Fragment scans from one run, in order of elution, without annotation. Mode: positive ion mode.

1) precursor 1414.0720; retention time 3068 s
mz,Relative intensity
707.616,100.0
706.689,83.7
708.591,19.8
721.640,14.6
720.666,12.4
890.699,6.7
889.680,4.8
1354.003,4.1
722.626,3.3

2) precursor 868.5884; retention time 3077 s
mz,Relative intensity
683.613,100.0
564.181,50.6
728.623,45.9
584.349,45.3
627.634,40.3
850.825,40.0
781.734,36.1
497.108,33.2
587.633,25.9
685.539,25.3
784.171,24.2
545.429,24.2
361.200,23.8
770.784,23.1
808.642,21.6
851.729,18.3
810.741,15.8
208.051,15.5
255.196,15.1
287.247,15.0
749.445,13.3
701.719,13.0

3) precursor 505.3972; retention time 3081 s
mz,Relative intensity
487.505,100.0
497.045,19.3
249.281,13.7
447.443,10.3
445.353,10.2
486.579,8.4
459.510,8.0
469.549,8.0
379.324,6.5
432.490,6.4
123.114,4.9
460.421,4.5
351.362,3.8
389.312,3.8
433.258,3.8
475.486,3.4
417.458,3.2
448.364,3.1
333.328,3.1
283.258,3.0
375.422,2.7
393.478,2.6

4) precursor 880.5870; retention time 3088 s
mz,Relative intensity
793.593,100.0
862.873,36.7
821.802,20.2
609.712,17.4
820.771,17.2
794.617,15.7
272.163,10.8
765.698,9.2
863.906,9.0
556.756,8.5
822.749,7.5
728.794,5.5
577.719,4.0
640.927,3.8
770.653,3.7
620.754,3.5
779.611,3.4
184.160,3.4
708.836,3.3
607.791,3.1
469.486,3.1
332.027,3.1

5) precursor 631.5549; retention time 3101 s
mz,Relative intensity
346.303,100.0
345.308,74.1
289.252,24.4
290.252,22.9
556.605,21.1
163.092,20.4
267.251,16.6
268.226,16.4
347.301,16.1
271.231,15.7
272.236,15.6
145.026,14.0
201.105,13.3
175.075,11.5
161.100,11.3
187.092,11.3
342.348,10.8
327.308,10.2
215.145,10.0
328.297,9.8
189.123,9.7
173.067,9.3

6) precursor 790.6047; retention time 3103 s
mz,Relative intensity
732.592,100.0
605.620,63.1
649.571,25.0
183.987,18.0
604.665,10.5
692.579,6.8
603.583,6.1
772.705,2.7

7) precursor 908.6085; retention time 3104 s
mz,Relative intensity
649.660,100.0
629.706,57.1
283.066,34.9
890.903,25.5
630.715,16.6
627.724,15.7
651.654,15.1
850.748,11.3
281.142,10.7
652.643,7.7
581.860,6.9
722.460,6.6
649.008,5.9
653.930,5.4
898.531,5.4
631.738,5.3
891.760,5.1
890.228,4.6
873.823,4.4
577.868,4.2
342.790,3.8
463.441,3.7

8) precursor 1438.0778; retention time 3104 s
mz,Relative intensity
732.638,100.0
706.615,91.5
720.637,13.4
746.690,13.2
915.662,6.3
889.653,5.9
733.600,5.8
1379.055,5.1
707.571,4.7

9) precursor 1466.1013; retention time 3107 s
mz,Relative intensity
733.678,100.0
732.758,65.0
734.628,52.0
747.705,15.2
746.697,8.4
748.689,7.7
1407.112,6.1
916.761,5.9
917.733,4.5
915.774,2.9

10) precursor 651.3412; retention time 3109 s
mz,Relative intensity
295.253,100.0
634.374,90.8
322.006,56.0
633.699,27.3
277.246,12.0
341.372,5.1
632.495,4.9
137.013,2.0

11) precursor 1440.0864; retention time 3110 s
mz,Relative intensity
184.073,100.0
125.000,12.5
185.077,11.5
98.984,4.1
186.078,2.3

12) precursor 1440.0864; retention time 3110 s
mz,Relative intensity
733.658,100.0
707.647,95.1
732.753,93.6
706.709,85.3
734.604,21.5
708.617,18.0
747.675,14.9
721.674,13.6
746.670,12.8
720.670,10.9
1380.112,7.4
916.706,7.1
890.704,6.1
889.680,4.7
915.708,4.5
1381.099,4.1
748.667,3.4
722.638,2.7

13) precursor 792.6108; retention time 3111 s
mz,Relative intensity
734.691,100.0
733.613,41.5
651.638,13.0
184.003,9.3
607.703,9.1
774.711,4.7
609.571,3.8
605.744,2.7
401.387,2.4
650.708,2.1

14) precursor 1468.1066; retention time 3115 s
mz,Relative intensity
184.073,100.0
185.077,23.1
186.078,13.0
125.000,6.6
734.561,2.6
98.984,2.0

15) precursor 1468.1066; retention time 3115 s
mz,Relative intensity
734.688,100.0
733.686,75.8
735.659,71.3
732.703,25.5
736.649,23.3
748.655,13.5
747.685,10.7
749.700,10.6
1409.152,6.9
917.746,6.2
918.732,5.8
746.695,4.3
750.648,3.6
916.738,3.4
919.759,2.9

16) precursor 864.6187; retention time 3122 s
mz,Relative intensity
522.524,100.0
184.073,43.6
284.294,23.5
679.566,14.2
256.267,8.9
653.552,7.2
504.504,5.9
266.287,5.9
578.768,5.8
708.252,5.8
258.876,5.7
355.833,5.6
776.768,5.5
315.865,5.2
202.044,5.2
215.061,5.2
430.002,4.9
343.187,4.5
343.161,4.4

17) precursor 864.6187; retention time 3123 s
mz,Relative intensity
540.618,100.0
806.685,22.3
679.673,17.7
702.588,13.6
522.626,9.1
846.612,6.6
653.744,6.4
763.606,2.0

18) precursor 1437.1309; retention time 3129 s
mz,Relative intensity
732.690,100.0
915.708,83.8
705.773,52.8
706.681,14.6
916.685,11.2
733.624,10.8
746.699,9.5
705.085,4.2
719.763,3.5

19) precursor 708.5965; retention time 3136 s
mz,Relative intensity
184.073,100.0
185.077,34.5
186.078,25.4
187.081,2.7
125.000,2.3

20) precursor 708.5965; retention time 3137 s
mz,Relative intensity
184.009,100.0
184.977,35.4
185.971,20.1
689.694,3.7
690.632,3.1

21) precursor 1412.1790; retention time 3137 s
mz,Relative intensity
706.637,100.0
705.746,82.5
889.724,58.8
888.764,36.5
707.594,22.7
890.661,16.4
720.671,3.9
719.690,2.8

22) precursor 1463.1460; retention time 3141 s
mz,Relative intensity
758.681,100.0
941.693,97.9
705.662,50.5
772.694,7.2
719.708,3.6
757.863,2.9
888.756,2.1
706.319,2.1

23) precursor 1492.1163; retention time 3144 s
mz,Relative intensity
184.073,100.0
185.077,12.6
125.000,12.4
98.984,4.4
186.078,3.4

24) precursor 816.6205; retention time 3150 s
mz,Relative intensity
631.673,100.0
757.563,38.6
758.678,30.1
718.673,21.7
184.062,20.9
629.707,16.4
630.733,15.8
799.794,10.2
633.679,6.2
798.719,4.6
675.742,2.9
716.621,2.1

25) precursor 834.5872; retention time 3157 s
mz,Relative intensity
183.993,100.0
184.978,23.8
649.640,13.4
185.974,8.4
747.514,6.0
207.978,2.7
627.620,2.7

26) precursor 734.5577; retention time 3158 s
mz,Relative intensity
184.022,100.0
185.007,29.7
186.030,10.6

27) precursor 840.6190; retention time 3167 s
mz,Relative intensity
655.613,100.0
782.602,34.6
654.629,16.3
653.630,10.0
822.698,2.7
641.632,2.0

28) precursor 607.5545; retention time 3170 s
mz,Relative intensity
266.221,100.0
265.247,97.8
267.244,47.6
268.264,33.6
322.307,33.1
532.630,29.3
321.294,24.2
248.225,19.7
247.219,19.0
533.686,12.6
323.305,9.7
135.012,9.6
151.052,9.1
137.064,8.7
149.061,8.4
249.261,8.2
165.100,7.7
250.228,6.8
550.624,6.4
163.079,6.2
136.025,6.0
138.076,5.0

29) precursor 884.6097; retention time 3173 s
mz,Relative intensity
824.625,100.0
866.758,78.5
504.464,56.2
627.950,20.6
599.767,18.7
865.861,18.2
690.428,16.7
782.689,16.4
765.929,16.3
476.465,15.5
628.765,13.0
629.682,12.9
869.077,12.7
607.079,12.2
743.507,11.5
657.504,11.1
797.680,11.0
867.860,10.6
703.695,10.4
502.380,10.3
602.323,9.9
665.113,9.8

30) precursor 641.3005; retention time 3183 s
mz,Relative intensity
624.176,100.0
267.205,74.8
339.983,32.6
249.191,4.3
622.393,4.1

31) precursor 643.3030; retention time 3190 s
mz,Relative intensity
626.230,100.0
267.239,36.5
342.050,16.6
268.335,13.4
269.300,12.4
340.012,6.9
624.731,6.9
341.159,6.4
249.316,3.7
359.419,2.8

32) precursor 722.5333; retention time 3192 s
mz,Relative intensity
364.303,100.0
184.041,68.4
359.294,31.3
185.024,16.0
362.285,15.8
704.578,15.5
598.622,14.2
597.617,12.0
361.305,4.8
186.030,3.3
266.296,2.2

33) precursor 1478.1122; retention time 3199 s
mz,Relative intensity
759.685,100.0
758.683,99.7
720.674,89.5
721.677,80.7
773.688,14.3
772.701,13.6
734.704,12.4
735.764,10.7
1420.170,8.8
941.714,6.0
942.710,5.4
904.764,5.4
903.783,4.6
747.814,2.9
733.731,2.3
746.737,2.1

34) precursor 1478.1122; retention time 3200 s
mz,Relative intensity
758.644,100.0
720.624,86.0
772.663,15.7
734.642,13.4
941.670,5.9
903.737,4.6
1419.076,4.3
746.648,2.9
732.627,2.6
721.401,2.3

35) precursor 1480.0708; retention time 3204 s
mz,Relative intensity
760.696,100.0
759.673,90.4
721.691,79.7
722.778,74.1
758.628,42.2
761.670,39.8
720.648,38.8
723.726,26.5
736.765,17.5
774.721,16.4
1422.162,13.9
735.643,12.2
734.812,10.7
773.798,9.1
944.864,6.7
943.883,5.7
775.854,5.4
772.837,5.3
690.647,5.1
904.795,5.0
943.241,4.6
905.775,4.5

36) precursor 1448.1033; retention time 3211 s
mz,Relative intensity
758.621,100.0
690.595,78.4
772.634,14.8
704.644,10.3
941.717,8.2
1389.029,4.6
873.655,4.1
732.664,2.2

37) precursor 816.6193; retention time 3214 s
mz,Relative intensity
631.708,100.0
605.634,21.1
758.696,10.4
630.885,9.2
757.663,8.7
718.634,7.0
184.029,6.6
629.735,3.4
617.786,3.2
798.680,2.1

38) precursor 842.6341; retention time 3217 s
mz,Relative intensity
657.721,100.0
184.048,51.3
784.693,23.8
656.740,18.7
655.764,11.8
783.648,10.4
824.819,4.9
629.646,3.2
782.613,2.1
658.603,2.0

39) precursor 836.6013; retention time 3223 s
mz,Relative intensity
183.974,100.0
651.567,46.1
184.945,20.3
185.934,6.8
749.599,5.4

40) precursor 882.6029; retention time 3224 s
mz,Relative intensity
822.634,100.0
502.473,35.4
823.604,34.7
795.675,28.6
504.540,22.6
864.764,19.2
600.390,17.1
308.108,14.1
683.671,13.3
626.473,13.3
602.566,12.2
478.502,10.5
697.640,10.2
701.691,10.0
503.736,8.9
865.749,7.3
627.416,7.0
824.917,6.2
763.755,6.2
601.438,5.7
184.086,5.4
622.825,5.0

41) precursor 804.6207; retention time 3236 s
mz,Relative intensity
605.674,100.0
746.679,61.6
745.654,17.2
649.648,4.3
744.635,3.5
184.004,3.3
621.601,3.0
619.670,2.4

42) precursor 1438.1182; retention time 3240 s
mz,Relative intensity
692.724,100.0
746.712,80.9
760.742,15.6
692.058,13.2
929.749,12.0
706.741,11.4
747.711,8.2
1379.208,5.8
690.678,5.3
875.733,3.3
693.726,2.2

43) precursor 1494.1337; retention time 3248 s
mz,Relative intensity
747.681,100.0
746.694,56.5
748.661,51.1
761.684,14.0
760.639,8.5
762.699,7.6
930.751,6.4
1435.167,5.0
931.799,3.9
929.765,3.1

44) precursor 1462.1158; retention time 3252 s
mz,Relative intensity
747.645,100.0
746.648,98.6
716.658,91.9
717.640,90.2
761.653,14.6
730.652,13.8
760.636,13.8
731.688,13.2
1404.080,10.1
930.701,8.0
929.625,7.3
899.689,5.2
900.725,4.5
718.346,2.6

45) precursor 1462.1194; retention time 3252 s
mz,Relative intensity
746.703,100.0
716.687,96.4
760.710,15.2
730.707,13.3
929.711,8.3
1403.205,6.2
899.759,4.3

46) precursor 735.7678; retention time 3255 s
mz,Relative intensity
184.073,100.0
368.389,73.4
185.077,16.7
186.078,4.5
125.000,2.1

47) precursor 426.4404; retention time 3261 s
mz,Relative intensity
408.492,100.0
409.454,44.5
259.258,9.1
325.307,4.9
354.826,4.6
380.390,4.3
391.471,3.9
269.321,3.5
173.030,3.4
343.340,2.9
195.072,2.9
384.461,2.8
197.223,2.8
179.228,2.8
311.385,2.6
109.932,2.2
234.170,2.2
239.262,2.1
350.401,2.0

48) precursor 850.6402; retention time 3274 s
mz,Relative intensity
651.591,100.0
768.643,29.2
792.761,21.0
665.644,20.1
749.676,14.1
832.593,9.0
791.812,8.3
637.694,7.4
752.756,5.8
221.996,5.6
763.496,5.0
729.651,4.9
791.055,4.0
566.387,3.9
709.652,3.8
464.422,2.8
462.409,2.7
262.022,2.6
551.704,2.4
465.464,2.4
748.586,2.2

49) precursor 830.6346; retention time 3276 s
mz,Relative intensity
146.982,100.0
647.500,65.7
184.073,62.6
246.089,16.7
625.519,15.4
247.093,7.8
125.000,4.9
341.305,4.8
515.255,4.4
95.085,4.1
119.085,3.2
91.054,3.1
487.220,3.0
109.101,2.9
93.070,2.8
131.086,2.8
117.070,2.6
369.209,2.5
123.117,2.1
133.102,2.1
339.293,2.0
162.956,2.0

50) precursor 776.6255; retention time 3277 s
mz,Relative intensity
184.073,100.0
186.078,28.3
185.077,28.3
187.081,5.9
125.000,2.5

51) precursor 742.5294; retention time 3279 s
mz,Relative intensity
601.620,100.0
184.042,16.7
682.592,10.6
683.593,5.0

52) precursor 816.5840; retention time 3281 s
mz,Relative intensity
631.712,100.0
184.003,79.5
757.642,65.8
756.672,40.3
550.474,11.5
675.675,9.3
718.635,4.7
773.639,4.3
605.666,4.2
755.630,3.5
630.849,3.1
506.553,2.7

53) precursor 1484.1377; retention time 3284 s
mz,Relative intensity
718.701,100.0
766.683,78.4
780.693,15.7
732.724,10.6
949.726,9.3
717.923,8.1
767.674,5.6
1425.129,5.6
901.745,5.0
716.712,3.3
768.691,3.0
792.717,2.4

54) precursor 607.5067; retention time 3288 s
mz,Relative intensity
279.290,100.0
551.439,26.6
589.625,18.9
265.231,11.3
266.256,9.8
267.263,8.5
309.258,6.2
261.309,5.6
268.257,4.4
135.069,3.9
277.247,3.9
291.341,3.7
211.100,3.0
225.204,2.6
247.248,2.6
248.247,2.5
311.312,2.4
199.134,2.3
532.645,2.3
201.178,2.3
159.155,2.2
171.215,2.1

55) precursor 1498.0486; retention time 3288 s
mz,Relative intensity
766.680,100.0
732.689,88.2
949.738,48.5
767.779,42.2
950.763,39.5
780.677,31.8
749.698,27.5
731.798,24.1
748.612,19.0
750.707,18.5
746.746,18.0
718.774,17.6
792.788,15.1
364.274,11.1
385.449,8.5
1439.177,8.3
782.782,8.1
793.878,8.1
794.734,7.3
730.814,6.5
781.685,4.9
915.733,4.6

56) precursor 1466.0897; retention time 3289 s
mz,Relative intensity
719.690,100.0
720.691,59.2
747.709,53.1
718.685,52.9
746.785,51.5
748.775,45.7
732.747,44.6
734.698,38.9
917.762,17.5
735.745,17.1
918.828,17.1
930.849,15.3
761.783,13.6
1407.233,10.5
693.734,10.2
760.745,8.8
762.831,7.9
931.851,6.8
731.732,6.7
694.784,6.3
774.740,5.8
692.765,5.6

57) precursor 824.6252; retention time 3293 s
mz,Relative intensity
639.641,100.0
183.986,91.4
184.967,25.9
625.699,23.7
742.685,13.4
806.709,11.6
185.990,11.2
766.701,10.9
464.395,8.4
765.553,6.4
723.715,3.9
683.642,3.3
641.513,2.6
611.719,2.2
537.315,2.2

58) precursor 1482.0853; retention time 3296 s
mz,Relative intensity
766.729,100.0
716.599,84.6
747.788,78.7
734.689,53.0
746.775,44.6
735.641,33.4
748.786,28.0
736.714,27.7
1423.150,18.7
730.611,16.9
761.592,15.6
780.744,14.8
792.824,14.4
749.671,13.2
764.693,12.4
750.697,10.7
745.937,10.2
740.616,8.8
930.671,6.8
899.719,5.3
737.746,4.6
806.731,4.5

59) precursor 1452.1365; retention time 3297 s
mz,Relative intensity
718.713,100.0
734.703,65.5
748.731,15.4
732.727,11.8
917.744,9.5
717.944,7.0
735.688,6.2
719.674,4.6
1393.294,3.9
901.669,3.9
733.984,3.8
716.732,3.4

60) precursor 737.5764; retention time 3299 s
mz,Relative intensity
184.074,100.0
185.077,36.3
186.078,27.2
187.081,3.1
125.000,2.3

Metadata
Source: Homo sapiens
MS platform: LTQ Orbitrap Velos
Sample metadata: treatment: mock infection; method: lipidomics, positive mode; material: Calu-3 2B4 cells; time: 24 hours
Data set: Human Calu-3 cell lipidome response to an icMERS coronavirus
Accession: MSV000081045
